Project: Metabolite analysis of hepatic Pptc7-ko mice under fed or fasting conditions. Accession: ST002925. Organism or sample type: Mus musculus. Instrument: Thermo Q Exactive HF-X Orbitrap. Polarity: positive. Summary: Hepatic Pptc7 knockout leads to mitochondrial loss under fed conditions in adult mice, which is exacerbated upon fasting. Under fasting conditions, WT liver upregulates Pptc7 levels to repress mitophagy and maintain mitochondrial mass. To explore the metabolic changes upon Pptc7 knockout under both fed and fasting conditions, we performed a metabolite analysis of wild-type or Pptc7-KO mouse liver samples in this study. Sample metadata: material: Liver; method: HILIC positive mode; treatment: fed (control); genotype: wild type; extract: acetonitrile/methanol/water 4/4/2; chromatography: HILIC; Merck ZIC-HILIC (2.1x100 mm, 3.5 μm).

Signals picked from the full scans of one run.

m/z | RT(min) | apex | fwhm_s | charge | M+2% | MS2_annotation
212.0431 | 11.61 | 3.6e6 | 4 | 1 | - | Phosphocreatine, C4H10N3O5P [M+H]+
364.0652 | 11.62 | 2.4e7 | 4 | 1 | 2 |
277.1396 | 11.62 | 1.0e7 | 4 | 1 | - |
144.1020 | 11.63 | 9.5e6 | 6 | 1 | - | C7H14NO2+
306.1547 | 11.65 | 2.9e7 | 6 | 1 | 2 |
258.1104 | 11.66 | 9.0e8 | 6 | 1 | 1 |
515.2134 | 11.66 | 1.5e7 | 4 | 1 | 4 | C16H41N2O12P2+
280.0921 | 11.67 | 3.5e7 | 5 | 1 | 1 | C8H20NO6P [M+Na]+
104.1075 | 11.67 | 1.3e7 | 8 | 1 | - | C5H14NO [M]+
537.1953 | 11.67 | 3.2e6 | 4 | 1 | - | C16H40N2NaO12P2+
336.0874 | 11.70 | 2.3e7 | 7 | 1 | 3 |
136.0619 | 11.75 | 5.3e6 | 8 | - | - | C5H6N5+
147.0765 | 11.76 | 3.2e6 | 9 | 1 | 2 |
261.1446 | 11.77 | 1.4e8 | 5 | 1 | 1 |
88.0763 | 11.79 | 3.5e6 | 10 | 1 | - |
489.1147 | 11.82 | 7.6e6 | 4 | 1 | 3 | Citicoline, C14H27N4O11P2 [M]+
613.1594 | 11.85 | 1.2e8 | 4 | 1 | 11 |
669.0790 | 11.85 | 6.8e6 | 5 | 1 | 49 |
307.0831 | 11.85 | 3.9e6 | 4 | 2 | - |
156.0769 | 11.86 | 2.6e7 | 7 | 1 | - | C6H9N3O2 [M+H]+
635.1412 | 11.86 | 4.7e6 | 5 | 1 | 11 |
651.1152 | 11.87 | 6.9e6 | 3 | 1 | 19 |
296.0660 | 11.87 | 3.2e6 | 4 | 1 | 8 |
701.4097 | 12.00 | 4.1e6 | 13 | - | - |
296.0660 | 12.01 | 7.6e6 | 8 | 1 | 6 | C8H20NO6P [M+K]+
79.9904 | 12.01 | 5.5e6 | 15 | 1 | 9 |
136.9404 | 12.04 | 1.3e8 | 9 | 1 | 16 |
234.9173 | 12.04 | 7.0e7 | 7 | 1 | 22 |
332.8941 | 12.04 | 4.8e7 | 6 | 1 | 28 |
176.8753 | 12.04 | 9.9e6 | 10 | 1 | 22 |
430.8713 | 12.04 | 8.8e6 | 6 | 1 | 35 |
528.8485 | 12.04 | 7.6e6 | 5 | 1 | 47 |
94.9301 | 12.04 | 6.4e6 | 11 | - | - |
626.8254 | 12.04 | 3.8e6 | 5 | 1 | 49 |
512.8746 | 12.07 | 4.7e6 | 7 | 1 | 36 |
316.9203 | 12.08 | 2.7e7 | 6 | 1 | 21 |
414.8973 | 12.08 | 8.4e6 | 6 | 1 | 26 |
218.9433 | 12.09 | 3.3e7 | 7 | 1 | 15 |
496.9005 | 12.09 | 4.0e6 | 4 | 1 | 27 |
398.9234 | 12.10 | 6.1e6 | 6 | 1 | 21 |
160.9014 | 12.11 | 4.4e6 | 7 | 1 | 14 |
480.9266 | 12.11 | 3.1e6 | 6 | 1 | 21 |
300.9463 | 12.12 | 1.9e7 | 7 | 1 | 13 |
382.9493 | 12.14 | 7.3e6 | 6 | 1 | 14 |
120.9665 | 12.15 | 1.5e7 | 11 | 1 | 8 |
464.9526 | 12.15 | 4.5e6 | 6 | 1 | 14 |
284.9723 | 12.16 | 3.4e7 | 9 | 1 | 7 |
202.9693 | 12.16 | 2.7e7 | 9 | 1 | 7 |
144.9275 | 12.16 | 4.4e6 | 11 | 1 | - |
366.9754 | 12.18 | 1.1e7 | 8 | 1 | 6 |
448.9784 | 12.18 | 6.5e6 | 8 | 1 | 7 |
530.9818 | 12.18 | 3.9e6 | 7 | 1 | 7 |
104.9928 | 12.21 | 7.4e7 | 9 | 1 | 1 |
186.9954 | 12.21 | 6.5e7 | 8 | 1 | 1 |
268.9983 | 12.21 | 5.9e7 | 7 | 1 | 1 |
146.0189 | 12.21 | 2.3e7 | 8 | 1 | - |
433.0045 | 12.21 | 1.1e7 | 6 | 1 | 3 |
515.0078 | 12.21 | 5.9e6 | 6 | 1 | 3 |
597.0107 | 12.21 | 3.2e6 | 6 | 1 | 5 |
351.0013 | 12.22 | 1.7e7 | 7 | - | - |
128.9536 | 12.22 | 6.0e6 | 8 | - | - |
226.9878 | 12.22 | 4.0e6 | 7 | 1 | 1 |
146.1176 | 12.24 | 1.2e7 | 13 | 1 | - | C7H16NO2+
84.9119 | 12.51 | 4.7e6 | 13 | - | - |
160.1333 | 12.57 | 4.7e8 | 10 | 1 | - | C8H18NO2+
142.0265 | 12.93 | 7.0e6 | 5 | 1 | 1 |
156.0769 | 13.40 | 8.9e6 | 105 | - | - | C6H9N3O2 [M+H]+
184.0735 | 14.29 | 9.9e7 | 6 | 1 | 1 | C5H15NO4P+
206.0554 | 14.29 | 2.8e7 | 6 | 1 | 1 |
284.0326 | 14.29 | 5.0e6 | 5 | 1 | 3 |
367.1394 | 14.29 | 3.6e6 | 4 | 1 | 3 | C10H29N2O8P2+
102.0918 | 14.30 | 3.3e6 | 9 | 1 | - | C5H12NO+
399.1445 | 14.64 | 6.2e6 | 18 | 1 | 1 | S-adenosyl-L-methionine, C15H22N6O5S [M+H]+
203.1503 | 15.78 | 3.9e6 | 12 | 1 | - | C8H19N4O2+
203.1503 | 16.18 | 5.7e6 | 12 | 1 | - |
191.1390 | 17.09 | 5.1e6 | 9 | 1 | 1 |
147.1129 | 17.30 | 4.3e7 | 9 | 1 | - |
130.0864 | 17.30 | 1.1e7 | 9 | 1 | - | C6H12NO2+
84.0814 | 17.31 | 4.0e6 | 9 | 1 | - |
133.0973 | 17.32 | 1.8e7 | 10 | 1 | - |
116.0709 | 17.32 | 1.2e7 | 10 | 1 | - | C5H9NO2 [M+H]+
115.0869 | 17.32 | 3.2e6 | 11 | 1 | - | C5H11N2O+
161.1285 | 18.05 | 1.3e7 | 11 | 1 | 1 | N-Methyllysine, C7H16N2O2 [M+H]+
246.1814 | 18.67 | 2.6e7 | 10 | 1 | 1 | C11H24N3O3+
138.0582 | 20.21 | 7.2e6 | 426 | - | - |
189.1598 | 20.54 | 6.7e6 | 24 | 1 | - | C9H21N2O2+
304.2998 | 21.19 | 9.2e6 | 11 | 1 | 2 | C21H38N+
685.4357 | 21.23 | 8.4e6 | 16 | 1 | 11 |
663.4538 | 21.25 | 1.9e7 | 16 | 1 | 11 |
708.5115 | 21.25 | 3.5e6 | 15 | 1 | 12 |
680.4802 | 21.25 | 3.2e6 | 15 | - | - |
304.2998 | 21.98 | 6.6e6 | 18 | 1 | 3 | C21H38N+
680.4802 | 21.98 | 3.3e6 | 66 | - | - |
104.9928 | 21.99 | 5.5e6 | 304 | - | - |
186.9954 | 21.99 | 3.2e6 | 25 | 1 | - |
105.0428 | 22.22 | 5.3e6 | 57 | - | - |
685.4357 | 22.26 | 7.4e6 | 64 | 1 | - |
114.0665 | 22.32 | 6.8e6 | 57 | 1 | - |
663.4539 | 22.40 | 2.9e7 | 65 | 1 | 11 |
136.0618 | 22.44 | 5.6e6 | 57 | - | - | C5H6N5+
107.9672 | 22.90 | 4.4e6 | 59 | - | - |
85.0767 | 23.02 | 4.2e7 | 3 | - | - |
110.0716 | 23.02 | 5.2e6 | 2 | - | - |
101.0714 | 23.02 | 4.0e6 | 3 | - | - |
98.0718 | 23.04 | 8.7e7 | 9 | 1 | - |
83.0610 | 23.04 | 2.2e7 | 8 | 1 | - |
113.0713 | 23.04 | 1.7e7 | 6 | 1 | - | C5H9N2O+
140.0818 | 23.04 | 7.5e6 | 31 | 1 | - | C6H10N3O+
99.0557 | 23.04 | 1.6e7 | 8 | 1 | - |
95.0609 | 23.04 | 3.8e6 | 11 | 1 | 3 |
125.0711 | 23.05 | 4.7e6 | 6 | 1 | - | C6H9N2O+
84.0562 | 23.06 | 3.4e6 | 10 | - | - |
112.0634 | 23.06 | 3.3e6 | 13 | - | - |
176.1056 | 23.07 | 2.4e7 | 11 | 1 | - |
167.0927 | 23.07 | 1.4e7 | 12 | - | - | C7H11N4O+
202.1086 | 23.07 | 5.3e6 | 14 | 1 | - | C10H12N5+
96.0687 | 23.09 | 3.5e6 | 10 | 1 | - |
81.0454 | 23.10 | 6.6e7 | 15 | 1 | - |
107.0608 | 23.18 | 1.7e7 | 26 | - | - |
98.0480 | 23.18 | 3.4e6 | 6 | - | - |
124.0508 | 23.18 | 3.4e6 | 10 | 1 | - |
124.0872 | 23.26 | 4.4e8 | 8 | - | - | C6H10N3+
163.0978 | 23.26 | 1.3e7 | 18 | - | - | C8H11N4+
125.0842 | 23.26 | 4.8e6 | 6 | - | - |
179.0927 | 23.29 | 9.2e6 | 27 | 1 | - | C8H11N4O+
166.1087 | 23.29 | 6.6e6 | 22 | 1 | - | C7H12N5+
149.0947 | 23.29 | 4.6e6 | 18 | - | - |
99.0558 | 23.34 | 4.1e6 | 9 | - | - |
98.0480 | 23.34 | 4.1e6 | 20 | - | - |
125.0842 | 23.36 | 5.7e6 | 6 | 1 | - |
135.0791 | 23.39 | 2.9e7 | 12 | 1 | - |
94.0531 | 23.39 | 1.8e7 | 6 | 1 | - |
67.0298 | 23.39 | 8.4e6 | 12 | 1 | - |
140.0580 | 23.39 | 5.9e6 | 6 | 1 | - |
68.0502 | 23.39 | 4.2e6 | 34 | 1 | - |
100.0398 | 23.39 | 3.2e6 | 15 | - | - |
125.0842 | 23.41 | 4.3e6 | 5 | - | - |
125.0842 | 23.46 | 4.1e6 | 2 | - | - |
99.0558 | 23.46 | 3.7e6 | 2 | - | - |
67.0298 | 23.49 | 4.5e6 | 3 | - | - |
125.0842 | 23.53 | 3.7e6 | 4 | - | - |
67.0298 | 23.54 | 4.3e6 | 3 | - | - |
125.0842 | 23.60 | 3.6e6 | 4 | - | - |
125.0842 | 23.63 | 3.2e6 | 9 | - | - |
67.0298 | 23.73 | 4.8e6 | 25 | - | - |
132.0557 | 23.73 | 3.3e6 | 58 | - | - | C7H6N3+
67.0297 | 24.04 | 4.1e6 | 8 | - | - |
98.0480 | 24.08 | 3.2e6 | 5 | - | - |
98.0480 | 24.21 | 3.1e6 | 13 | - | - |
67.0297 | 24.39 | 4.0e6 | 23 | - | - |
67.0297 | 24.60 | 4.3e6 | 6 | - | - |
